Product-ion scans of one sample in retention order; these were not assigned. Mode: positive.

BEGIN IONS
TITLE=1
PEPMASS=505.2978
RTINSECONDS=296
120.082 32
133.087 80
144.077 31
150.098 19
166.090 71
168.102 21
177.115 59
180.102 100
221.141 30
374.143 26
END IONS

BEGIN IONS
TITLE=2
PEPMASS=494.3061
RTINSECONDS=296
102.068 67
124.081 40
133.089 90
163.042 32
177.114 36
180.105 100
184.076 40
206.082 46
401.167 33
475.216 34
END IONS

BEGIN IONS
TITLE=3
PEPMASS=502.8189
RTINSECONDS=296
110.070 37
120.082 33
133.088 100
144.079 69
159.093 44
168.101 36
177.113 47
180.102 71
210.089 38
293.186 35
END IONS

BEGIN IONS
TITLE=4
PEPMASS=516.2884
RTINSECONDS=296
129.103 10
133.089 15
136.082 11
168.102 10
180.105 33
184.071 9
213.135 9
226.119 16
390.214 9
516.289 100
END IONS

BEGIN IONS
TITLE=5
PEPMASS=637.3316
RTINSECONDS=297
271.147 3
343.169 39
344.177 100
345.180 24
346.181 3
469.263 14
470.267 4
512.245 11
513.247 3
637.330 21
END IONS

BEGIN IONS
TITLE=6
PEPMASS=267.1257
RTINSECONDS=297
119.050 19
147.044 15
149.097 20
151.040 14
165.056 100
166.060 20
185.096 12
189.093 16
203.109 21
207.103 24
END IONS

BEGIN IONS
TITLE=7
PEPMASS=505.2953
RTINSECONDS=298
136.077 20
142.090 19
144.079 20
167.093 18
168.102 32
180.105 100
181.112 20
202.064 33
263.134 18
307.116 18
END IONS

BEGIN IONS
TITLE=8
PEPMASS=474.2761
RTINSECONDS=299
136.088 17
168.102 3
170.093 5
180.103 5
182.094 100
183.096 11
474.275 11
END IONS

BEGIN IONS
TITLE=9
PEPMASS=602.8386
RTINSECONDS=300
134.099 38
161.107 33
180.104 100
193.081 34
223.108 60
223.145 56
289.156 42
313.155 31
538.303 30
601.315 48
END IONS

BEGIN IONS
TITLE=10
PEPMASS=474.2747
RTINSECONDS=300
136.088 19
168.102 5
170.094 6
180.103 9
182.093 100
183.096 13
345.183 5
346.186 8
471.273 5
474.275 10
END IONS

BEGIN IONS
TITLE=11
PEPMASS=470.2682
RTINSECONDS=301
126.092 4
166.087 19
178.087 5
180.103 12
182.093 15
285.161 10
344.176 8
345.184 100
346.187 20
470.269 47
END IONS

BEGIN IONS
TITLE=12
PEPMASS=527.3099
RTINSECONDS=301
120.081 39
133.086 65
144.078 49
157.131 37
166.092 42
168.107 34
177.114 37
180.103 100
185.128 81
510.288 37
END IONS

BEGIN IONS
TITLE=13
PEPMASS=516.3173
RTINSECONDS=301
110.073 35
120.081 26
133.086 41
166.090 36
168.105 33
180.101 100
314.131 24
370.167 24
391.197 27
430.164 24
END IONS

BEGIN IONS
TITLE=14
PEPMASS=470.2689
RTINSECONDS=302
126.092 7
156.077 8
166.087 25
180.102 10
285.160 12
344.174 20
345.183 100
346.132 17
346.186 22
470.268 39
END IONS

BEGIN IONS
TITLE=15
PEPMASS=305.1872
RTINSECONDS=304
108.082 17
120.082 28
136.075 12
138.091 21
159.122 10
162.095 10
164.073 10
180.103 100
181.104 12
245.164 23
END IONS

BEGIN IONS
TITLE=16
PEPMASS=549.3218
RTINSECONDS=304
126.092 16
133.086 100
144.078 33
146.095 15
166.088 18
168.104 24
177.113 69
180.102 67
181.105 16
221.137 27
END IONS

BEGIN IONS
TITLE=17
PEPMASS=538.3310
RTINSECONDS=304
102.069 22
120.081 26
133.087 60
137.063 21
146.093 23
156.078 21
166.087 33
180.103 100
181.105 31
187.058 22
END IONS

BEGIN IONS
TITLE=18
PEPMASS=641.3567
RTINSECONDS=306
168.103 76
178.085 36
180.102 40
275.175 53
293.186 39
303.170 99
321.181 100
345.178 39
466.237 36
484.244 46
END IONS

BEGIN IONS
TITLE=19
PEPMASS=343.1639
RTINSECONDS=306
95.090 41
121.088 45
148.078 39
163.075 40
174.186 38
184.209 45
188.166 100
202.215 49
216.195 49
343.167 91
END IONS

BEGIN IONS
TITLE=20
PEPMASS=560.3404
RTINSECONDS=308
102.067 44
124.080 18
133.086 100
146.092 25
155.100 35
166.085 27
177.112 44
180.103 47
267.134 36
436.197 21
END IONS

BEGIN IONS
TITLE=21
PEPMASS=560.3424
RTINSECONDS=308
133.085 35
136.076 29
168.102 33
175.073 23
177.116 36
180.102 100
267.137 37
271.144 26
436.198 22
438.158 23
END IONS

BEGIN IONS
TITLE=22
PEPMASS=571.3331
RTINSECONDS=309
132.095 44
133.086 65
136.075 42
167.089 47
177.113 67
180.102 100
184.074 45
281.160 44
419.217 53
569.335 49
END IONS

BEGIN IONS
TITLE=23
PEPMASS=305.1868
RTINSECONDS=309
121.087 16
126.092 18
138.091 23
152.071 42
157.103 17
169.104 19
180.103 100
181.102 18
194.080 17
203.035 19
END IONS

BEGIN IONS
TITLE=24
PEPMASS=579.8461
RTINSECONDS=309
120.081 35
129.104 39
166.088 30
168.104 36
180.101 100
185.164 29
213.160 47
224.052 30
345.185 46
456.251 29
END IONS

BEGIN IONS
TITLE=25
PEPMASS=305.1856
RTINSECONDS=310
107.083 12
119.086 11
124.075 14
138.092 19
145.099 14
152.071 16
157.098 10
180.101 100
181.105 19
203.033 12
END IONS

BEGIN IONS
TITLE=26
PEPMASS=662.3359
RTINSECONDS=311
120.082 59
168.103 35
169.058 50
180.101 100
194.082 32
217.133 53
228.133 52
235.106 36
245.127 41
350.170 86
END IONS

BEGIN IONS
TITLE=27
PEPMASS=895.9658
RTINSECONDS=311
168.099 33
180.101 56
187.108 100
188.108 25
244.091 49
293.181 23
428.219 22
468.202 22
595.330 23
607.217 25
END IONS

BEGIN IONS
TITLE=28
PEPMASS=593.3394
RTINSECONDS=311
133.085 68
144.077 29
166.087 31
177.110 27
180.101 59
303.165 26
420.225 23
438.236 45
563.320 100
564.322 22
END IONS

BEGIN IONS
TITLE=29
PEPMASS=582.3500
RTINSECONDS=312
102.069 44
111.072 24
133.084 71
177.112 35
180.102 100
295.073 49
373.126 36
456.172 30
456.245 42
460.151 54
END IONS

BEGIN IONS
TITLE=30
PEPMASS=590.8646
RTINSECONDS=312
133.086 68
168.101 37
177.111 40
180.099 100
297.156 43
343.166 71
344.170 100
345.179 41
467.239 38
468.244 43
END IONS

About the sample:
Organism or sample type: Homo sapiens
Instrument: maXis
Study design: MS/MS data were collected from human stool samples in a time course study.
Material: stool
Method: maXis instrument, MS/MS
Project: Human Stool Study from Human Stool
